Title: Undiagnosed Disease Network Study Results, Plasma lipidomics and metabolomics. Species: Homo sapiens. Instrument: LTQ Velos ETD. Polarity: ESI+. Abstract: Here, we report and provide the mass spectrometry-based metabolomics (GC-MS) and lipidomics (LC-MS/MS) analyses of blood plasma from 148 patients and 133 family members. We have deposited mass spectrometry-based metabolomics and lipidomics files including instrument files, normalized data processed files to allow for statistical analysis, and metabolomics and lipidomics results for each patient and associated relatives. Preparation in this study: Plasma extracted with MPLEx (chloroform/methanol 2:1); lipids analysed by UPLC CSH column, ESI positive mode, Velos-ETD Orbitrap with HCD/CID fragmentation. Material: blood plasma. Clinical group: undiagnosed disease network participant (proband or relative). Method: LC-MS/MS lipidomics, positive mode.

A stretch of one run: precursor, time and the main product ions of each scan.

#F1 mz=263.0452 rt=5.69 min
dominant, > 60 % | 245.1367
minor, 5–25 % | 123.0368, 132.0898, 137.0422, 151.0594, 166.9648, 203.1128, 205.2282, 217.1935, 221.1347, 227.0911
trace, ≤ 5 % | 153.0509, 175.1610, 187.1211, 189.1094, 204.1362, 235.2911

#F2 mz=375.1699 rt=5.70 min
dominant, > 60 % | 319.1082, 375.1709
major, 25–60 % | 263.0460

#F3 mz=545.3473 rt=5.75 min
dominant, > 60 % | 527.3309
major, 25–60 % | 485.3153, 536.3512
minor, 5–25 % | 185.0769, 186.0135, 205.2115, 225.1699, 273.3040, 274.1452, 295.1111, 321.3140, 325.1324, 345.0998, 363.1720, 369.2687, 377.3932, 399.3108, 433.3889, 441.4608, 451.4334, 462.7109, 465.1620, 469.2890, 471.2517, 478.6661, 483.4458, 487.3694, 489.1363, 509.4492, 526.4381, 528.4567, 536.9721
trace, ≤ 5 % | 297.1829, 357.3351, 387.1043, 411.3165

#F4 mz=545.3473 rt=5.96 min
dominant, > 60 % | 527.4587
major, 25–60 % | 371.3152, 431.0950, 457.3631, 485.2839, 509.4055, 524.6116, 528.5621
minor, 5–25 % | 137.0777, 186.2331, 195.8965, 209.1139, 227.1322, 235.1230, 241.0854, 253.3094, 269.2482, 273.2406, 283.0430, 311.0233, 324.3108, 341.2884, 345.2031, 369.2108, 381.3000, 385.4223, 417.3393, 429.2630, 449.4756, 456.3647, 465.2082, 487.4767, 491.7060, 501.5751, 526.4879
trace, ≤ 5 % | 207.1283

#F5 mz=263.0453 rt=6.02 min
dominant, > 60 % | 245.2708
major, 25–60 % | 132.0900
minor, 5–25 % | 109.0715, 123.1476, 135.1317, 149.1743, 151.1252, 165.1446, 175.0848, 203.1695, 205.2124, 217.1811, 246.2286
trace, ≤ 5 % | 133.0261, 153.0963, 163.1706, 167.1468

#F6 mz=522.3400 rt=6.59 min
dominant, > 60 % | 184.0228, 504.3686
major, 25–60 % | 185.0289, 503.3987
minor, 5–25 % | 185.9961, 413.0009, 457.4467, 467.4408, 485.4172, 486.4014
trace, ≤ 5 % | 422.1473, 458.4308, 468.4500, 502.3740

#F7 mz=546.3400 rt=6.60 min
dominant, > 60 % | 184.0727
major, 25–60 % | 104.1065, 185.0762
minor, 5–25 % | 105.1097, 186.0770, 528.3340, 546.3433

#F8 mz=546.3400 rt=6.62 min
dominant, > 60 % | 527.3442
major, 25–60 % | 183.9989, 528.3223
minor, 5–25 % | 184.9864
trace, ≤ 5 % | 529.3085

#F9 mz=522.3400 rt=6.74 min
dominant, > 60 % | 503.4007, 504.3880
major, 25–60 % | 184.0501
minor, 5–25 % | 185.0425, 186.0488

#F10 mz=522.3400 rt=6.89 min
dominant, > 60 % | 504.3245
major, 25–60 % | 503.3563
minor, 5–25 % | 183.9934, 184.9577, 457.3949, 458.3952, 461.1920, 467.3493, 468.3670, 485.3663, 486.3940
trace, ≤ 5 % | 186.0682, 522.3476

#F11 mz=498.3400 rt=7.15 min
dominant, > 60 % | 184.0727
major, 25–60 % | 185.0763, 186.0771
trace, ≤ 5 % | 104.1065

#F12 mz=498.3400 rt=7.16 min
dominant, > 60 % | 184.0545, 480.3748
major, 25–60 % | 185.0371, 479.3782
minor, 5–25 % | 186.0179
trace, ≤ 5 % | 478.3935

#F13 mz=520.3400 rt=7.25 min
dominant, > 60 % | 502.3695
minor, 5–25 % | 183.9970, 461.2854, 501.5904, 503.3010
trace, ≤ 5 % | 460.2941

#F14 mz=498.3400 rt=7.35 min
dominant, > 60 % | 184.0727
major, 25–60 % | 104.1065, 185.0763
minor, 5–25 % | 105.1098, 186.0770, 479.3309, 480.3334, 498.3437

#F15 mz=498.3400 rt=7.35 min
dominant, > 60 % | 479.3761
major, 25–60 % | 184.0583
minor, 5–25 % | 104.1100, 185.0243, 480.2598

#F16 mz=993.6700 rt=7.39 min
dominant, > 60 % | 184.0730, 497.3421
major, 25–60 % | 104.1066, 496.3394
minor, 5–25 % | 105.1099, 185.0764, 478.3289, 479.3318, 498.3441

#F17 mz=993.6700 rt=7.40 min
dominant, > 60 % | 496.6699, 497.3906
major, 25–60 % | 599.6155, 600.4820
minor, 5–25 % | 498.2641, 510.4580, 511.4273, 601.4139
trace, ≤ 5 % | 480.5645

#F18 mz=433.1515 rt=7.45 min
dominant, > 60 % | 377.0554
major, 25–60 % | 279.0578, 320.9829, 335.1477
minor, 5–25 % | 215.0845, 222.9824, 244.9489, 271.1731, 326.6501, 415.3179, 433.1481

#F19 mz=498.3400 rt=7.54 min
dominant, > 60 % | 184.0729
major, 25–60 % | 104.1066, 185.0764, 186.0772, 498.3443
minor, 5–25 % | 105.1099, 480.3335

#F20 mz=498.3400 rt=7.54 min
dominant, > 60 % | 480.3083
major, 25–60 % | 183.9871, 479.3375
minor, 5–25 % | 104.0032, 184.9855, 185.9827
trace, ≤ 5 % | 478.3594

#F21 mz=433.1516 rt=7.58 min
dominant, > 60 % | 335.1824, 377.1202
major, 25–60 % | 279.1303, 321.0585, 326.7604, 415.3446
minor, 5–25 % | 215.1093, 223.0590, 244.9810, 271.2429, 414.3922, 424.7711

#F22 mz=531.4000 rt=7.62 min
dominant, > 60 % | 184.0728
major, 25–60 % | 104.1065, 185.0764, 531.3922
minor, 5–25 % | 105.1098, 186.0771, 513.3929

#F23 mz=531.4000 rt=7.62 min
dominant, > 60 % | 512.4445, 513.4105
major, 25–60 % | 184.0132
minor, 5–25 % | 185.0051, 186.0449
trace, ≤ 5 % | 511.4291

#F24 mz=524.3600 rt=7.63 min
dominant, > 60 % | 505.3662, 506.3259
major, 25–60 % | 184.0062
minor, 5–25 % | 184.9998, 504.7524
trace, ≤ 5 % | 186.0259

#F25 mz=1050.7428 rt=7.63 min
dominant, > 60 % | 184.0729
major, 25–60 % | 104.1066, 522.3547, 529.3977
minor, 5–25 % | 504.3442, 511.3875, 523.3574, 530.4009
trace, ≤ 5 % | 185.0764

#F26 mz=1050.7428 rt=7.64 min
dominant, > 60 % | 522.3964, 529.4490
major, 25–60 % | 625.4982, 632.5474
minor, 5–25 % | 504.3940, 511.4439, 528.5798, 536.3938, 543.4467

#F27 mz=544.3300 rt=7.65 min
dominant, > 60 % | 485.2626
major, 25–60 % | 104.1066, 544.3362

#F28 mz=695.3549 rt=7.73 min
dominant, > 60 % | 686.7083
major, 25–60 % | 677.4456
minor, 5–25 % | 209.0955, 461.4084, 505.3536, 621.4937, 635.3493, 636.5289, 637.4015, 644.0311, 651.4006, 652.7402, 656.8825, 659.1074, 678.4767, 687.3575
trace, ≤ 5 % | 311.3851, 319.1524, 489.4740, 507.5085, 605.3123, 662.6102, 665.3386, 690.2773

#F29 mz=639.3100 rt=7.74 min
dominant, > 60 % | 583.2466
major, 25–60 % | 527.1845
minor, 5–25 % | 394.0884, 395.0905, 526.1824, 582.2441, 639.3098
trace, ≤ 5 % | 393.0853

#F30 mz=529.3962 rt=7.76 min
dominant, > 60 % | 184.0727
major, 25–60 % | 104.1065
minor, 5–25 % | 105.1098, 185.0763, 512.3898

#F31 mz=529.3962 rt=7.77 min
dominant, > 60 % | 512.4575
minor, 5–25 % | 184.0530, 185.0219, 389.3455, 511.4568

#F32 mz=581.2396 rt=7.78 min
dominant, > 60 % | 525.2971, 526.0438
minor, 5–25 % | 394.2537, 470.1939

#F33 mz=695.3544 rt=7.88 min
dominant, > 60 % | 686.6650
minor, 5–25 % | 444.3006, 521.3044, 633.5359, 635.3475, 639.1459, 656.7009, 657.4536, 677.7222
trace, ≤ 5 % | 251.0896, 582.3369, 669.5399, 687.2711

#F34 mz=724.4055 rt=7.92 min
dominant, > 60 % | 705.4090, 706.4807, 707.4865
major, 25–60 % | 664.4034, 665.3986
minor, 5–25 % | 267.2235, 296.2066, 400.2125, 424.2216, 426.1864, 433.4421, 451.2298, 460.1562, 477.3347, 508.2676, 521.3326, 525.4033, 577.3461, 596.4827, 609.0068, 620.9075, 621.5438, 622.3898, 637.3309, 638.4979, 639.3360, 646.5604, 650.3716, 653.2589, 663.3146, 666.4125, 675.5621, 688.6046, 690.6566, 693.3881, 694.4167

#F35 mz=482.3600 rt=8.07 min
dominant, > 60 % | 104.0458
minor, 5–25 % | 464.3276, 465.3556

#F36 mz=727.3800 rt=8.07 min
dominant, > 60 % | 669.3285
major, 25–60 % | 613.2661, 727.3836
minor, 5–25 % | 369.1813, 557.2036, 614.2701, 670.3328

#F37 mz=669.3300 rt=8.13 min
dominant, > 60 % | 369.1816, 613.2670, 669.3293
major, 25–60 % | 557.2051
minor, 5–25 % | 181.0257, 283.1085, 313.1192

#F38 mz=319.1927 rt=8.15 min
dominant, > 60 % | 301.1797
major, 25–60 % | 302.1575
minor, 5–25 % | 89.1041, 97.1103, 99.0354, 123.0863, 133.1072, 151.0760, 155.0422, 156.1408, 157.0129, 158.0824, 169.0849, 177.0571, 179.1043, 189.0782, 219.2006, 245.1593, 249.2519, 255.1217, 259.1750, 261.1606, 263.2559, 273.2596, 277.2251, 283.0503, 291.0596, 300.2561
trace, ≤ 5 % | 109.0304, 113.0556, 137.0485, 165.0930, 170.0898, 181.1456, 275.2731, 284.1932

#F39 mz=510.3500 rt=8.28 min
dominant, > 60 % | 492.3057
major, 25–60 % | 183.9821
minor, 5–25 % | 279.0629, 297.1488, 475.3073, 493.2906

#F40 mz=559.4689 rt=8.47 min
dominant, > 60 % | 541.4601
major, 25–60 % | 523.4322
minor, 5–25 % | 277.1236, 291.1933, 319.2026, 389.2920, 397.2722, 403.3451, 411.3110, 415.3459, 417.3507, 425.3491, 429.3285, 431.3116, 433.3413, 447.3173, 461.4099, 463.3776, 475.4064, 505.4417, 522.5912, 540.4033
trace, ≤ 5 % | 305.2276, 333.1835, 371.2939, 375.3161, 407.3176, 439.3225, 443.3904, 449.3432, 489.3788
